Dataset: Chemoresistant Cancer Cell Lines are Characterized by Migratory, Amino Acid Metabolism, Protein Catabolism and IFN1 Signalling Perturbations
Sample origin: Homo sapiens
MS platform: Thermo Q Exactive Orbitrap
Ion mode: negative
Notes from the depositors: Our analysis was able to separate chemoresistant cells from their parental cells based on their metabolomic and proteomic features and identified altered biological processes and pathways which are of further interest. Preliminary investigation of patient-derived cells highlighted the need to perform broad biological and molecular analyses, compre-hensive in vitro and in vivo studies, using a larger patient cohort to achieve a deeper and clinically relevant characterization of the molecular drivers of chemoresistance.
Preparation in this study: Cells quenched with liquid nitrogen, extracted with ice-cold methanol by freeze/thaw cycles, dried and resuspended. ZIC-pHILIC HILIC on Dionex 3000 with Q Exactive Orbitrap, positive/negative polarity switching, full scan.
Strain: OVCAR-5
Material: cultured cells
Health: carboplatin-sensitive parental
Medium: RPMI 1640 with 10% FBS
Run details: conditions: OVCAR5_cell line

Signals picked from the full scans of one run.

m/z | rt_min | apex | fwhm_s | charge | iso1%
454.831 | 16.20 | 1.8e6 | 9 | - | -
340.877 | 16.20 | 1.7e6 | 8 | - | -
714.755 | 16.20 | 1.4e6 | 14 | - | -
377.366 | 16.20 | 1.4e6 | 14 | 2 | 58
604.781 | 16.20 | 1.3e6 | 16 | - | -
238.929 | 16.20 | 1.2e6 | 16 | - | -
578.784 | 16.20 | 1.1e6 | 13 | - | -
299.879 | 16.20 | 9.2e5 | 10 | - | -
380.850 | 16.20 | 8.1e5 | 7 | - | -
324.384 | 16.20 | 8.0e5 | 16 | - | -
931.681 | 16.20 | 6.1e5 | 5 | - | -
593.816 | 16.20 | 6.0e5 | 10 | - | -
228.888 | 16.20 | 5.8e5 | 5 | - | -
358.868 | 16.20 | 5.5e5 | 9 | - | -
657.791 | 16.20 | 4.9e5 | 7 | - | -
456.853 | 16.20 | 4.6e5 | 7 | - | -
188.967 | 16.20 | 4.5e5 | 6 | - | -
511.807 | 16.20 | 4.3e5 | 8 | - | -
100.997 | 16.20 | 3.9e5 | 8 | - | -
707.768 | 16.21 | 7.4e5 | 18 | - | -
514.330 | 16.21 | 6.8e5 | 25 | - | -
886.724 | 16.21 | 6.6e5 | 22 | - | -
754.787 | 16.21 | 6.6e5 | 13 | - | -
728.710 | 16.21 | 4.9e5 | 7 | - | -
472.340 | 16.21 | 4.1e5 | 6 | - | -
787.754 | 16.23 | 7.3e5 | 5 | - | -
723.787 | 16.23 | 7.2e5 | 16 | - | -
745.764 | 16.23 | 7.0e5 | 5 | - | -
705.796 | 16.23 | 6.7e5 | 19 | - | -
432.370 | 16.23 | 4.7e5 | 23 | - | -
204.838 | 16.23 | 3.9e5 | 9 | - | -
92.067 | 16.23 | 3.9e5 | 21 | - | -
575.830 | 16.24 | 9.5e5 | 18 | - | -
100.983 | 16.24 | 8.9e5 | 7 | - | -
628.811 | 16.24 | 8.9e5 | 14 | - | -
588.839 | 16.24 | 7.5e5 | 21 | - | -
692.784 | 16.24 | 7.2e5 | 7 | - | -
397.362 | 16.24 | 6.8e5 | 15 | - | -
285.799 | 16.24 | 3.9e5 | 11 | - | -
185.971 | 16.26 | 1.4e6 | 73 | - | -
